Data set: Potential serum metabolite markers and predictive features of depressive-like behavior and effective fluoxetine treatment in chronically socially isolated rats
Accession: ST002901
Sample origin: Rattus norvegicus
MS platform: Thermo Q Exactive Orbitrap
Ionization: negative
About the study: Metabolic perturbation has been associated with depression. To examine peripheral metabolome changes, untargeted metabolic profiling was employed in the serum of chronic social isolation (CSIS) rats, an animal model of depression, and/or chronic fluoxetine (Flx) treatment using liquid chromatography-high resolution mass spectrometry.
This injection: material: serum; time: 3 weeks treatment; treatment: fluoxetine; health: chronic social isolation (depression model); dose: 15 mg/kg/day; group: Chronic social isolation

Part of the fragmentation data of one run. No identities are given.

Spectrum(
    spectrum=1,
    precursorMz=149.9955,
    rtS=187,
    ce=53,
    peakList={51.6496: 28, 53.1026: 30, 122.0593: 39, 149.9958: 100}
)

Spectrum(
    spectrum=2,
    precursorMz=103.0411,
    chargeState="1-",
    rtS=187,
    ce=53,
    peakList={57.0345: 100, 57.0369: 18, 59.0138: 73, 73.0297: 31, 103.0411: 95}
)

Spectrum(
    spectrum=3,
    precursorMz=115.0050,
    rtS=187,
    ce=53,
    peakList={57.1373: 33, 65.8421: 32, 66.5749: 32, 69.1194: 36, 71.0139: 100, 74.5228: 38, 75.9887: 40, 89.6598: 41, 101.6247: 39}
)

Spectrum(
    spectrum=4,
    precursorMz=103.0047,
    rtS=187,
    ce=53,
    peakList={57.0344: 70, 59.0137: 100, 73.0296: 32}
)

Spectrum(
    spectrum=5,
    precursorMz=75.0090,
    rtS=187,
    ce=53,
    peakList={56.6565: 23, 63.8184: 22, 75.0089: 100}
)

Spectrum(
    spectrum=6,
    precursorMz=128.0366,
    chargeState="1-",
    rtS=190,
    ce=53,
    peakList={52.9882: 1, 54.0080: 1, 82.0302: 2, 84.0462: 1, 128.0366: 100}
)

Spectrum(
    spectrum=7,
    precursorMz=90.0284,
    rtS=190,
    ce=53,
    peakList={51.7953: 2, 62.7735: 3, 64.4809: 3, 68.2351: 3, 72.0173: 4, 90.0284: 100}
)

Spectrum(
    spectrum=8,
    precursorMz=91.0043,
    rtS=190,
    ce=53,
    peakList={51.0947: 88, 86.8498: 100}
)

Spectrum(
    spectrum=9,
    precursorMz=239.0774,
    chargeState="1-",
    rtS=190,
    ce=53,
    peakList={60.9164: 54, 85.9847: 53, 119.0364: 100, 120.9232: 62, 141.0218: 62, 147.0016: 65, 155.8230: 76}
)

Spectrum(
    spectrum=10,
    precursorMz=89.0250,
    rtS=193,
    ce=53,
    peakList={71.0139: 3, 87.0093: 2, 89.0250: 100}
)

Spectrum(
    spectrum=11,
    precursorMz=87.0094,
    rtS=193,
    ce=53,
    peakList={59.3432: 16, 62.1228: 17, 71.3471: 16, 87.0092: 100}
)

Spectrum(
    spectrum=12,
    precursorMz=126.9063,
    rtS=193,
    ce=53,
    peakList={82.9468: 1, 86.9041: 1, 126.9064: 100}
)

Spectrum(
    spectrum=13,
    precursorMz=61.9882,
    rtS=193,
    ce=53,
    peakList={61.9883: 100}
)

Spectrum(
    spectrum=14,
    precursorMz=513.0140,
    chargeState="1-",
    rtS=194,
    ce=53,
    peakList={59.0061: 20, 79.9574: 30, 91.9760: 26, 113.9756: 27, 119.0516: 100, 121.0674: 47, 165.0570: 85, 185.9356: 24, 350.0086: 25, 513.0131: 41}
)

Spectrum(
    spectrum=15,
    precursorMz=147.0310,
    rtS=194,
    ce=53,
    peakList={61.8356: 52, 85.0303: 86, 87.0097: 100, 108.3036: 61, 124.3331: 56, 132.5690: 51, 135.1734: 57}
)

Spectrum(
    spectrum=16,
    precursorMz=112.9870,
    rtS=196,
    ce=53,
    peakList={68.9957: 100, 81.9534: 39, 97.9490: 10}
)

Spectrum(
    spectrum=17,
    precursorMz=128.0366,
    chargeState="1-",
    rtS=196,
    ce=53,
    peakList={63.1834: 62, 84.9434: 81, 85.0668: 73, 91.9756: 100, 97.3389: 63, 107.7739: 65}
)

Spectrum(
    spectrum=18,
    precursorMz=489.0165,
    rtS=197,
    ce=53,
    peakList={54.4260: 38, 86.4533: 45, 91.9740: 84, 96.5074: 49, 113.5138: 53, 119.0519: 100, 369.3229: 56}
)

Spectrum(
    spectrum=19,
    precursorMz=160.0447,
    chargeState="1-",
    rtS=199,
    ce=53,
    peakList={56.6008: 75, 58.0297: 100, 65.9013: 86, 68.8471: 79, 83.7385: 85, 88.8576: 96, 98.8120: 94, 110.3418: 86, 110.5581: 96, 130.5680: 88}
)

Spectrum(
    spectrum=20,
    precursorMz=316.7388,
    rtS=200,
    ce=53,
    peakList={56.6701: 10, 62.2524: 12, 99.2362: 12, 123.7017: 12, 126.9065: 100, 316.7379: 37}
)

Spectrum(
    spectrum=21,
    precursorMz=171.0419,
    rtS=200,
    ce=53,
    peakList={87.1001: 33, 91.9733: 33, 100.0415: 100}
)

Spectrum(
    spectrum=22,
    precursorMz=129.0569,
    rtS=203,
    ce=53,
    peakList={51.9495: 81, 97.8988: 86, 129.0571: 100}
)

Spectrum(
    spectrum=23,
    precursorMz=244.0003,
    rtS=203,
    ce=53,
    peakList={92.0594: 14, 99.9270: 20, 119.0517: 32, 120.0549: 100, 164.0447: 79, 244.0006: 29}
)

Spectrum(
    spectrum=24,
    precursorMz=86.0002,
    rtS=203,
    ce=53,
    peakList={52.6561: 14, 61.1445: 14, 74.6381: 17, 82.0418: 17, 86.0001: 100}
)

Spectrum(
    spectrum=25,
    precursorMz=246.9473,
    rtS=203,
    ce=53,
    peakList={61.0099: 3, 79.9578: 10, 80.0271: 7, 91.9752: 11, 96.9609: 15, 101.0062: 5, 102.9398: 3, 105.1055: 3, 108.0229: 100, 119.0515: 12, 121.0683: 3, 123.0469: 17, 126.9064: 5, 140.1782: 3, 145.0326: 3, 152.0126: 91, 162.0016: 3, 165.0572: 7, 167.0359: 73}
)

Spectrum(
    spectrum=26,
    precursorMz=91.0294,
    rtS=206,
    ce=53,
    peakList={91.0295: 100}
)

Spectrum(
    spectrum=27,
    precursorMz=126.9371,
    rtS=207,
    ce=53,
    peakList={126.9065: 100}
)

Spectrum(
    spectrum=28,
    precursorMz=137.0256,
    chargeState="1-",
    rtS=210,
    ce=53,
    peakList={65.0397: 2, 66.0430: 4, 93.0354: 18, 94.0387: 100}
)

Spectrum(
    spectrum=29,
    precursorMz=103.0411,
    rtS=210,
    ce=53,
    peakList={57.0344: 77, 59.0137: 81, 61.9886: 12, 73.0299: 19, 103.0413: 100}
)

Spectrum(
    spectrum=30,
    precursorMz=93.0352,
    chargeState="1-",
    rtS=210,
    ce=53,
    peakList={65.0396: 5, 75.0242: 1, 93.0354: 100}
)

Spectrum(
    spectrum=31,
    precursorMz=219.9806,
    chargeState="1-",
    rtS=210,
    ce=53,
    peakList={93.0355: 24, 94.0388: 100, 96.0432: 4, 98.9570: 3, 138.0292: 31, 140.0337: 4, 219.9796: 8}
)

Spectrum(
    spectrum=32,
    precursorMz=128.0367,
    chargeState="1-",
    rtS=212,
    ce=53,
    peakList={60.0783: 1, 82.0303: 3, 84.0459: 1, 128.0367: 100}
)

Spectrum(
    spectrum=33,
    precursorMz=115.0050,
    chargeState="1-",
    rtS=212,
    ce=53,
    peakList={71.0140: 100, 90.8839: 6, 91.9741: 5, 115.0052: 13}
)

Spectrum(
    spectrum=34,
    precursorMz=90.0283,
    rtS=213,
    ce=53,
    peakList={58.9366: 2, 72.0171: 3, 83.8999: 2, 88.0125: 3, 90.0284: 100}
)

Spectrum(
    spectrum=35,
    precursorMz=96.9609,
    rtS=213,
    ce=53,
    peakList={78.9592: 1, 79.9577: 29, 96.9610: 100}
)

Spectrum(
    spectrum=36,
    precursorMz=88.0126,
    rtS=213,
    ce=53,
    peakList={51.5824: 72, 53.0685: 88, 88.0127: 100}
)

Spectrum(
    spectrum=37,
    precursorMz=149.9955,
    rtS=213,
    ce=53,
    peakList={60.0748: 7, 93.0354: 100, 113.1286: 9, 149.9962: 19}
)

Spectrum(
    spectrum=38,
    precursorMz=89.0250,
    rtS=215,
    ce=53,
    peakList={71.0139: 2, 87.0093: 2, 89.0251: 100}
)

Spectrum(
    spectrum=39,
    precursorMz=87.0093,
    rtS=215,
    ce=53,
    peakList={59.0137: 9, 87.0094: 100}
)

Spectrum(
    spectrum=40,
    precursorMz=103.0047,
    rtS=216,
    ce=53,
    peakList={57.0344: 99, 59.0137: 100, 61.9882: 25, 73.0298: 28}
)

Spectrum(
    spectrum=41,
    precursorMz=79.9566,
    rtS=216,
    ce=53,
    peakList={52.6084: 3, 52.6339: 3, 74.4489: 3, 79.9577: 100}
)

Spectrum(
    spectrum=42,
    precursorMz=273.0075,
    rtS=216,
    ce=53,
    peakList={50.0587: 8, 69.0846: 10, 78.8846: 9, 91.9549: 10, 133.0308: 48, 134.0388: 41, 137.0256: 23, 139.1586: 11, 178.0282: 100, 193.0512: 52, 201.2058: 11, 212.2214: 13, 273.0076: 46}
)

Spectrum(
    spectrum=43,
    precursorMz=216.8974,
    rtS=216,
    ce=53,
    peakList={65.0397: 3, 93.0354: 100, 96.9610: 4, 137.0256: 33}
)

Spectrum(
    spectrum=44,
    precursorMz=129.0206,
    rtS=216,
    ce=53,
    peakList={68.9983: 52, 84.9437: 100, 99.0098: 100, 113.9975: 66}
)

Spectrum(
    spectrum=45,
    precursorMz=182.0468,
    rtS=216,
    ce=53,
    peakList={71.0288: 9, 91.0624: 9, 108.0469: 64, 138.0573: 100, 182.0470: 36}
)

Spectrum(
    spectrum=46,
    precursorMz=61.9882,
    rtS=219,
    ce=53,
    peakList={61.9883: 100}
)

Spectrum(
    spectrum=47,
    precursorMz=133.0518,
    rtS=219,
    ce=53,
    peakList={71.0139: 27, 72.9933: 33, 75.0090: 26, 107.9118: 15, 133.0522: 100}
)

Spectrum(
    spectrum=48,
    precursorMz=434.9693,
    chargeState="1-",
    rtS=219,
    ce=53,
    peakList={79.9019: 8, 93.0354: 100, 96.9611: 12, 137.0256: 43, 216.9816: 22}
)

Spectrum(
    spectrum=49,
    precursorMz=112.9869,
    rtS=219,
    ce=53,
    peakList={61.9458: 8, 68.9958: 100, 71.9639: 7, 91.9762: 11, 101.0661: 8}
)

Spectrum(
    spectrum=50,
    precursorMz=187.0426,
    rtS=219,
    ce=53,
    peakList={53.3401: 5, 57.7646: 5, 67.8589: 5, 71.0138: 8, 78.4511: 5, 83.5139: 6, 84.3149: 6, 87.7214: 6, 95.3831: 7, 115.0223: 100, 143.2303: 6, 174.7620: 6, 187.0428: 99}
)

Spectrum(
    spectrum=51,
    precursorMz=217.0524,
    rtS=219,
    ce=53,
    peakList={65.0396: 3, 93.0355: 100, 96.9611: 4, 137.0258: 33}
)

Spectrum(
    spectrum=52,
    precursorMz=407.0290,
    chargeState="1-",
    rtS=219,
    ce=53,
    peakList={91.9720: 37, 91.9771: 52, 93.0353: 100, 119.8695: 25, 210.1039: 26, 254.0688: 31, 299.3082: 26, 346.9905: 30, 379.7374: 25}
)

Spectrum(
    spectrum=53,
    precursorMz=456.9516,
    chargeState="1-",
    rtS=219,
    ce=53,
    peakList={79.9577: 7, 93.0353: 100, 96.9611: 5, 137.0253: 31, 168.1283: 3, 172.9930: 4, 213.1131: 3, 216.9826: 4, 320.7154: 3, 400.2339: 3, 456.9503: 9}
)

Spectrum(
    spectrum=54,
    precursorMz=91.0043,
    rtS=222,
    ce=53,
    peakList={53.3386: 100, 56.9845: 95}
)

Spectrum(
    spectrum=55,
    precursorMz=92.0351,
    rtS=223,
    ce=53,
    peakList={61.0204: 17, 69.2736: 22, 72.4494: 21, 76.9116: 26, 77.3965: 19, 83.8635: 19, 92.0354: 100}
)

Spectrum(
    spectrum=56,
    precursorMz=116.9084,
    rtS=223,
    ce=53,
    peakList={66.8812: 22, 73.0298: 100, 94.1104: 23, 99.9269: 49, 111.0111: 23}
)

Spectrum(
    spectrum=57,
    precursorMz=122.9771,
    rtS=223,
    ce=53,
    peakList={69.0311: 5, 79.9577: 100, 94.9818: 20, 122.9773: 28}
)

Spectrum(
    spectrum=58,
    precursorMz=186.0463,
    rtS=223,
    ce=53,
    peakList={68.2635: 19, 85.5164: 19, 88.6061: 21, 91.9735: 19, 104.1581: 22, 114.0258: 100, 130.3112: 22, 164.7672: 23, 175.2497: 24, 186.0462: 88}
)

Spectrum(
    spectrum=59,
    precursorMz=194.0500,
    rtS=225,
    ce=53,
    peakList={74.0251: 18, 79.9578: 100, 80.9658: 9, 93.0355: 33, 100.0050: 21, 106.9824: 9, 118.0316: 2, 124.0089: 2, 124.9451: 2, 130.0889: 3, 150.0568: 4, 194.0499: 51}
)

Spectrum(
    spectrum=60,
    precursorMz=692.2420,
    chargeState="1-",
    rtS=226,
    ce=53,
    peakList={65.0397: 2, 79.9577: 3, 92.0869: 3, 93.0354: 100, 96.9609: 5, 121.9124: 3, 137.0255: 29, 216.9818: 11, 250.8370: 3, 294.1457: 3, 389.2182: 3}
)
